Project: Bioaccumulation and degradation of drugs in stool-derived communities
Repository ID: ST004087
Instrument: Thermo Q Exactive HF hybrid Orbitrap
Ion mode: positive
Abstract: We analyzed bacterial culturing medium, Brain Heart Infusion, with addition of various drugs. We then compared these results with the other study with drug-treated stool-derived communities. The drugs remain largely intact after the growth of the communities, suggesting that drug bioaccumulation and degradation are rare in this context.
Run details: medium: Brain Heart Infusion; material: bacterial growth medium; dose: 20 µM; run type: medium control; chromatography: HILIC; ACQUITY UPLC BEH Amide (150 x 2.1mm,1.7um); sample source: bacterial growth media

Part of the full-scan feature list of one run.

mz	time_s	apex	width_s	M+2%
353.054	87	3.4e5	6	-
128.082	87	3.1e6	7	-
248.103	87	1.2e6	7	-
240.084	87	7.2e5	4	-
222.087	87	5.9e5	8	-
537.535	87	3.9e5	38	-
81.045	87	3.4e5	5	-
232.119	87	3.2e5	22	-
215.103	87	1.7e6	15	-
200.092	87	1.4e6	14	-
312.028	87	1.1e6	7	-
307.150	87	6.2e5	12	-
218.102	88	4.3e6	5	-
312.134	88	2.1e6	10	-
110.035	88	9.9e5	6	-
127.062	88	8.1e5	4	-
213.100	88	7.5e5	7	-
158.154	88	6.4e5	51	-
186.076	88	6.2e5	12	-
198.113	88	3.8e5	8	-
417.142	88	3.7e5	5	-
206.046	88	1.8e6	8	-
222.020	88	7.4e5	8	-
395.160	88	7.0e5	4	-
225.160	89	1.2e6	11	-
572.308	89	7.1e5	12	-
104.107	89	3.0e6	3	-
244.119	89	4.1e5	18	-
86.097	90	2.7e6	7	-
130.086	90	2.6e6	5	-
178.098	90	1.3e6	9	-
218.085	90	8.3e5	10	-
267.078	90	1.0e6	10	-
127.039	90	1.0e6	9	-
181.061	90	9.7e5	7	-
122.097	91	3.2e6	2	-
142.123	92	1.1e6	9	-
311.154	92	9.7e5	10	-
558.293	92	4.2e5	9	-
104.107	92	4.3e6	5	-
191.049	92	3.0e6	6	5
154.086	92	2.8e6	9	-
118.123	92	1.6e6	7	-
332.200	92	8.2e5	6	-
287.164	92	6.3e5	6	-
154.050	92	3.9e5	5	-
61.273	92	3.8e5	7	-
428.152	92	3.5e5	5	-
130.086	93	3.4e6	5	-
181.097	93	1.4e6	9	-
89.116	93	9.1e5	10	-
426.191	93	7.8e5	5	-
71.086	93	4.2e5	7	-
268.149	93	3.9e5	8	-
145.076	93	1.4e6	6	-
247.091	94	1.5e6	8	-
134.097	94	4.6e5	6	-
151.123	94	3.6e5	10	-
230.048	94	1.3e6	6	-
290.153	94	8.1e5	7	-
224.996	94	4.3e5	9	-
305.153	94	4.1e5	4	-
174.076	94	3.6e5	11	-
267.145	94	2.8e6	9	-
154.098	94	2.0e6	5	-
121.076	94	1.9e6	5	-
98.097	94	1.3e6	6	-
101.108	94	1.1e6	7	-
225.123	94	9.6e5	8	-
257.128	94	9.4e5	8	-
138.091	94	8.9e5	7	-
130.123	94	8.8e5	6	-
312.192	94	8.6e5	19	-
623.340	94	8.3e5	7	-
144.102	94	8.2e5	11	-
243.118	94	7.8e5	9	-
261.145	94	6.9e5	9	-
366.185	94	6.6e5	4	-
185.092	94	6.3e5	6	-
433.175	94	4.0e5	5	-
202.144	94	3.8e5	8	-
323.124	94	3.7e5	6	-
235.108	94	3.6e5	6	-
256.118	94	3.5e5	13	-
169.097	94	3.4e5	12	-
196.097	94	3.2e5	10	-
259.144	95	7.5e5	16	-
215.996	95	6.4e5	3	-
273.124	95	4.9e5	5	-
265.117	95	4.9e5	8	-
269.161	95	3.8e5	7	-
374.229	95	3.7e5	8	-
319.118	95	3.2e6	3	-
204.087	95	5.5e5	9	-
361.174	95	4.7e5	3	-
350.169	95	4.2e5	7	-
94.065	96	4.6e6	4	-
237.160	96	1.7e6	7	-
380.150	96	1.1e6	4	-
228.134	96	7.7e5	6	-
248.113	96	5.6e5	9	-
592.295	96	3.5e5	5	-
242.284	96	3.4e5	11	-
211.108	96	1.7e6	4	-
417.096	96	8.1e5	4	-
316.150	96	5.0e5	9	-
136.065	96	4.7e6	2	-
148.097	96	3.0e6	9	-
570.314	96	1.5e6	5	-
373.245	96	3.5e5	4	-
250.129	97	5.7e5	7	-
135.618	97	4.3e5	4	-
284.161	97	9.9e5	6	-
374.174	97	9.3e5	5	-
136.508	97	5.0e5	4	-
236.165	97	4.1e5	5	-
141.102	98	3.2e6	6	-
463.241	98	2.1e6	4	-
140.082	98	2.1e6	5	-
329.191	98	1.6e6	6	14
195.149	98	1.6e6	7	-
315.145	98	1.5e6	5	-
338.080	98	1.5e6	6	-
212.128	98	1.2e6	9	-
232.145	98	1.2e6	6	-
209.129	98	9.3e5	9	-
376.187	98	8.3e5	4	-
230.140	98	7.2e5	18	-
60.783	98	6.8e5	5	-
538.323	98	6.6e5	3	-
345.213	98	6.3e5	5	-
439.255	98	6.0e5	7	-
457.266	98	6.0e5	12	-
536.308	98	5.8e5	7	-
287.070	98	5.6e5	5	-
60.784	98	5.0e5	4	-
384.085	98	5.0e5	7	-
117.066	98	4.6e5	5	-
315.170	98	3.8e5	3	-
126.074	98	3.6e5	23	-
165.102	98	1.6e6	6	-
277.013	98	1.3e6	5	-
507.243	98	1.2e6	4	-
195.169	98	1.1e6	5	-
343.059	98	9.1e5	6	-
271.166	98	8.9e5	10	-
235.987	98	7.8e5	5	-
539.180	98	7.6e5	4	-
360.213	98	7.2e5	7	-
155.118	98	7.1e5	6	-
364.223	98	7.0e5	5	-
158.092	98	6.2e5	4	-
115.087	98	5.4e5	5	-
218.154	98	4.2e5	62	-
288.192	98	3.9e5	3	-
379.107	98	3.6e5	5	-
98.072	98	3.6e5	9	-
197.129	98	1.4e6	6	-
275.160	98	7.4e5	8	-
188.165	98	4.5e5	8	-
244.131	98	3.9e5	5	-
645.322	98	3.3e5	7	-
428.214	99	1.1e6	3	-
331.224	99	4.2e5	4	-
293.147	99	4.1e5	3	-
482.134	99	3.4e5	3	-
222.113	99	4.5e6	6	-
354.134	99	3.4e6	3	-
195.113	99	1.9e6	4	-
227.150	99	1.5e6	5	-
211.144	99	1.2e6	11	-
119.035	99	8.7e5	8	-
189.113	99	5.5e5	6	-
69.045	99	4.5e5	6	-
352.173	99	3.9e5	4	-
146.097	99	3.7e5	6	-
125.071	100	4.1e6	8	-
97.076	100	3.2e6	5	-
229.118	100	2.1e6	8	-
136.090	100	1.5e6	3	-
217.118	100	1.1e6	11	-
340.169	100	1.1e6	2	-
113.108	100	9.0e5	6	-
179.118	100	8.6e5	7	-
171.113	100	7.6e5	6	-
285.144	100	7.0e5	5	-
281.033	100	6.9e5	4	-
267.170	100	6.2e5	8	-
103.055	100	6.1e5	5	-
253.155	100	5.6e5	5	-
302.171	100	4.2e5	11	-
328.916	100	3.7e5	13	-
264.138	100	3.6e5	3	-
176.107	100	3.4e5	7	-
169.061	100	1.9e6	4	-
258.135	100	1.6e6	2	-
541.123	100	6.4e5	3	-
99.056	100	5.3e5	4	-
208.069	100	3.5e5	2	-
186.087	100	4.7e6	4	-
110.020	100	3.4e6	6	-
379.173	100	2.0e6	2	-
241.062	100	1.2e6	3	-
221.076	100	6.3e5	5	-
175.119	100	5.9e5	7	-
484.077	100	4.7e5	2	-
168.066	100	3.3e5	4	-
111.056	101	3.2e6	19	-
155.082	101	2.5e6	6	-
175.002	101	1.2e6	3	-
220.083	101	1.2e6	5	-
345.002	101	1.2e6	4	-
245.077	101	1.1e6	4	-
192.160	101	9.6e5	6	-
340.023	101	6.8e5	4	-
415.198	101	5.4e5	5	-
377.100	101	5.4e5	2	-
216.102	101	5.4e5	4	-
211.090	101	4.6e5	3	-
257.036	101	3.7e5	4	-
381.049	101	3.2e5	4	-
113.035	101	2.2e6	3	-
295.066	101	1.4e6	2	-
215.102	101	8.9e5	5	-
355.119	101	4.6e5	2	-
322.126	101	4.3e5	3	-
221.128	101	3.8e5	7	-
60.045	102	4.6e6	22	-
138.043	102	3.0e6	3	-
102.103	102	2.9e6	4	-
278.114	102	2.9e6	4	-
170.081	102	1.4e6	5	-
236.971	102	1.3e6	4	-
128.082	102	1.1e6	4	-
170.092	102	1.0e6	4	-
225.160	102	9.1e5	7	-
277.997	102	8.3e5	3	-
182.104	102	6.5e5	3	-
120.056	102	2.8e6	4	-
284.140	102	1.6e6	6	-
118.123	102	1.6e6	5	-
213.123	102	1.4e6	10	-
302.114	102	8.9e5	3	-
141.001	102	8.8e5	38	-
237.097	102	8.8e5	3	-
486.177	102	8.5e5	2	-
259.079	102	8.2e5	3	-
125.090	102	7.9e5	8	-
257.150	102	6.1e5	4	-
95.049	102	6.1e5	4	-
185.129	102	5.8e5	4	-
133.061	102	4.7e5	2	-
282.155	102	4.3e5	2	-
279.159	102	4.2e5	2	-
192.102	102	4.1e5	4	-
219.086	102	3.9e5	4	-
186.149	102	3.5e5	10	-
254.123	102	2.6e6	4	-
144.081	102	1.9e6	4	-
161.107	102	7.9e5	2	-
163.060	102	6.6e5	3	-
346.187	102	6.5e5	3	-
210.135	102	4.5e5	3	-
96.045	102	4.1e5	22	-
147.113	102	3.7e5	6	-
101.034	102	3.5e5	2	-
134.071	102	3.5e5	4	-
146.071	103	3.0e6	4	-
100.112	103	1.6e6	6	-
107.071	103	1.1e6	67	-
458.062	103	9.2e5	3	-
60.081	103	9.0e5	4	-
193.064	103	4.7e5	3	-
178.073	103	3.6e5	3	-
219.174	103	3.2e5	8	-
67.026	103	3.8e6	4	-
266.878	103	9.6e5	2	-
269.338	103	9.1e5	2	-
145.061	103	6.1e5	3	-
87.092	103	5.1e5	4	-
222.085	103	5.0e5	4	-
215.093	104	4.4e6	40	-
128.107	104	3.2e6	4	-
313.162	104	1.5e6	3	-
229.097	104	1.4e6	4	-
136.076	104	1.3e6	2	-
350.156	104	1.1e6	2	-
319.162	104	8.8e5	2	-
274.274	104	6.8e5	9	-
67.276	104	5.7e5	4	-
144.113	104	5.5e5	8	-
213.135	104	5.1e5	3	-
301.155	104	4.9e5	7	-
329.005	104	3.7e5	4	-
201.087	104	1.5e6	3	-
213.087	104	1.1e6	3	-
164.136	104	9.7e5	65	-
163.087	104	5.9e5	3	-
67.277	104	4.2e5	3	-
83.061	104	4.7e6	5	-
522.103	104	2.5e6	3	-
160.108	104	2.0e6	3	-
589.120	104	1.4e6	4	-
103.131	104	1.2e6	9	-
467.200	104	9.8e5	3	-
186.124	104	9.3e5	3	-
296.033	104	8.8e5	4	-
110.522	104	4.6e5	5	-
368.029	105	2.9e6	6	-
116.144	105	2.5e6	13	-
363.050	105	2.3e6	6	-
261.145	105	9.6e5	7	-
635.161	105	9.1e5	3	-
245.128	105	8.2e5	5	-
195.161	105	7.0e5	5	-
124.076	105	6.6e5	5	-
98.512	105	2.8e6	18	-
435.082	105	2.1e6	4	-
99.043	105	8.1e5	2	-
214.095	105	4.2e5	3	-
230.144	105	3.5e6	3	-
440.109	105	1.7e6	2	-
113.726	105	1.5e6	3	-
136.048	105	1.2e6	5	-
269.186	105	8.1e5	5	-
114.060	106	3.4e6	3	-
158.027	106	1.6e6	23	-
114.077	106	1.6e6	2	-
229.131	106	1.0e6	4	-
113.724	106	7.1e5	4	-
255.017	106	1.4e6	4	-
100.087	106	5.1e5	3	-
173.123	106	4.1e5	3	-
207.113	106	3.4e5	6	-
104.087	107	4.2e6	2	-
202.123	107	6.4e5	64	-
106.069	107	3.2e6	3	-
292.129	107	1.3e6	2	-
127.087	107	1.1e6	3	-
313.144	107	9.9e5	100	-
171.149	107	9.2e5	87	-
246.170	107	4.8e5	2	-
89.042	107	4.6e6	3	-
102.092	107	3.5e6	4	-
224.012	107	4.6e5	4	-
164.057	108	7.5e5	2	-
170.129	108	7.3e5	3	-
203.129	108	5.5e5	2	-
312.192	108	2.1e6	4	-
60.081	108	1.4e6	3	-
328.915	108	7.5e5	6	-
139.988	108	4.3e5	4	-
89.507	109	5.5e5	12	-
188.128	109	4.8e6	6	-
207.207	109	4.6e6	2	-
81.034	109	3.1e6	4	-
247.119	109	9.3e5	4	-
112.087	109	8.5e5	4	-
148.114	109	5.7e5	5	-
289.012	109	7.4e5	3	-
201.087	109	4.0e5	4	-
104.405	110	3.1e6	4	-
103.810	110	2.9e6	4	-
147.113	110	8.3e5	5	-
181.988	110	7.4e5	15	-
273.145	110	7.3e5	3	-
175.119	110	5.8e5	13	-
287.889	110	4.1e5	6	-
187.087	110	7.8e5	2	-
72.081	111	4.4e6	3	-
251.175	111	2.1e6	3	-
216.086	111	2.0e6	40	-
159.969	111	1.6e6	17	-
113.964	111	1.3e6	14	-
156.102	111	1.2e6	2	-
189.087	111	4.9e5	2	-
243.117	111	3.4e5	3	-
85.076	111	4.2e6	2	-
186.076	111	2.6e6	3	-
214.119	111	2.4e6	3	-
180.102	111	1.8e6	2	-
285.160	111	1.4e6	2	-
208.181	111	1.3e6	3	-
247.108	111	4.3e5	3	-
769.353	111	3.3e5	3	-
199.108	111	3.2e5	6	-
230.102	112	4.5e6	4	-
747.372	112	2.5e6	4	-
158.093	112	1.9e6	2	-
390.176	112	9.4e5	3	-
272.128	112	9.2e5	2	-
221.128	112	7.7e5	3	-
311.106	112	7.0e5	2	-
487.277	112	6.6e5	5	-
469.266	112	6.2e5	3	-
146.980	112	6.0e5	5	-
212.103	112	5.8e5	6	-
170.093	112	5.5e5	2	-
313.212	112	5.3e5	4	-
272.161	112	5.0e5	4	-
